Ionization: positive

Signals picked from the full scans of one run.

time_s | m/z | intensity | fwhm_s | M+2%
948 | 698.599 | 7.4e1 | 3 | -
948 | 671.578 | 7.0e1 | 6 | -
948 | 514.514 | 6.7e1 | 8 | -
949 | 630.568 | 1.3e2 | 13 | -
949 | 642.542 | 1.2e2 | 5 | -
949 | 515.412 | 8.7e1 | 6 | -
949 | 649.618 | 8.2e1 | 9 | -
949 | 568.447 | 7.3e1 | 5 | -
949 | 661.606 | 6.5e1 | 5 | -
949 | 349.282 | 5.1e1 | 4 | -
949 | 544.461 | 1.3e2 | 6 | -
949 | 450.386 | 1.0e2 | 10 | -
949 | 541.530 | 1.0e2 | 8 | -
949 | 806.512 | 7.6e1 | 5 | -
949 | 609.454 | 6.7e1 | 4 | -
949 | 647.603 | 6.6e1 | 8 | -
949 | 542.543 | 6.1e1 | 15 | -
949 | 336.293 | 6.1e1 | 5 | -
949 | 834.592 | 5.5e1 | 7 | -
949 | 472.478 | 4.7e1 | 7 | -
950 | 408.918 | 1.6e2 | 10 | -
950 | 529.410 | 1.3e2 | 13 | -
950 | 656.562 | 1.2e2 | 5 | -
950 | 505.431 | 1.2e2 | 11 | -
950 | 662.620 | 1.1e2 | 4 | -
950 | 491.412 | 1.1e2 | 9 | -
950 | 423.342 | 1.1e2 | 7 | -
950 | 617.551 | 1.1e2 | 7 | -
950 | 410.916 | 1.0e2 | 8 | -
950 | 517.429 | 9.8e1 | 26 | -
950 | 672.601 | 9.6e1 | 3 | -
950 | 499.385 | 9.2e1 | 9 | -
950 | 463.378 | 9.0e1 | 3 | -
950 | 514.416 | 7.5e1 | 9 | -
950 | 744.555 | 6.6e1 | 8 | -
950 | 747.518 | 5.7e1 | 4 | -
950 | 353.281 | 5.5e1 | 8 | -
950 | 726.633 | 5.5e1 | 7 | -
950 | 457.331 | 5.2e1 | 7 | -
950 | 553.528 | 1.6e2 | 12 | -
950 | 438.379 | 1.3e2 | 6 | -
950 | 605.552 | 1.2e2 | 8 | -
950 | 433.341 | 7.3e1 | 6 | -
950 | 682.603 | 6.8e1 | 4 | -
950 | 469.345 | 5.9e1 | 7 | -
950 | 789.504 | 5.6e1 | 7 | -
950 | 704.502 | 5.3e1 | 6 | -
950 | 385.272 | 5.0e1 | 4 | -
951 | 582.566 | 1.5e2 | 4 | -
951 | 561.496 | 1.5e2 | 51 | -
951 | 829.481 | 1.3e2 | 6 | 30
951 | 481.440 | 1.2e2 | 40 | -
951 | 626.548 | 1.2e2 | 7 | -
951 | 612.509 | 1.2e2 | 4 | -
951 | 451.384 | 9.7e1 | 21 | -
951 | 659.491 | 7.7e1 | 9 | -
951 | 830.497 | 7.3e1 | 5 | -
951 | 600.521 | 1.6e2 | 3 | -
951 | 410.342 | 1.5e2 | 50 | -
951 | 497.467 | 1.3e2 | 18 | -
951 | 572.422 | 1.3e2 | 5 | -
951 | 406.921 | 1.3e2 | 10 | -
951 | 624.615 | 1.2e2 | 7 | -
951 | 422.361 | 1.0e2 | 4 | -
951 | 354.284 | 7.0e1 | 8 | -
951 | 408.344 | 6.1e1 | 3 | -
951 | 688.498 | 5.9e1 | 7 | -
951 | 845.455 | 5.5e1 | 4 | -
951 | 934.618 | 5.4e1 | 3 | -
951 | 702.665 | 5.3e1 | 12 | -
951 | 472.470 | 4.6e1 | 10 | -
952 | 466.415 | 1.5e2 | 11 | -
952 | 547.482 | 1.5e2 | 48 | -
952 | 512.401 | 1.0e2 | 4 | -
952 | 568.457 | 7.9e1 | 5 | -
952 | 663.620 | 7.8e1 | 7 | -
952 | 474.384 | 7.4e1 | 6 | -
952 | 471.348 | 5.9e1 | 6 | -
952 | 352.297 | 5.8e1 | 13 | -
952 | 511.375 | 5.2e1 | 4 | -
952 | 412.372 | 4.7e1 | 4 | -
952 | 341.279 | 4.6e1 | 4 | -
952 | 339.177 | 9.9e1 | 7 | -
952 | 435.354 | 9.6e1 | 23 | -
952 | 527.415 | 9.5e1 | 8 | -
952 | 512.391 | 9.1e1 | 6 | -
952 | 437.368 | 9.0e1 | 27 | -
952 | 678.653 | 8.1e1 | 16 | -
952 | 461.369 | 7.7e1 | 9 | -
952 | 699.578 | 6.9e1 | 8 | -
952 | 419.317 | 6.1e1 | 7 | -
952 | 407.327 | 5.5e1 | 5 | -
952 | 630.460 | 4.9e1 | 4 | -
953 | 579.541 | 1.6e2 | 21 | -
953 | 622.607 | 1.4e2 | 5 | -
953 | 452.399 | 1.3e2 | 18 | -
953 | 491.417 | 1.1e2 | 9 | -
953 | 436.369 | 1.1e2 | 24 | -
953 | 569.561 | 8.1e1 | 8 | -
953 | 631.574 | 7.3e1 | 3 | -
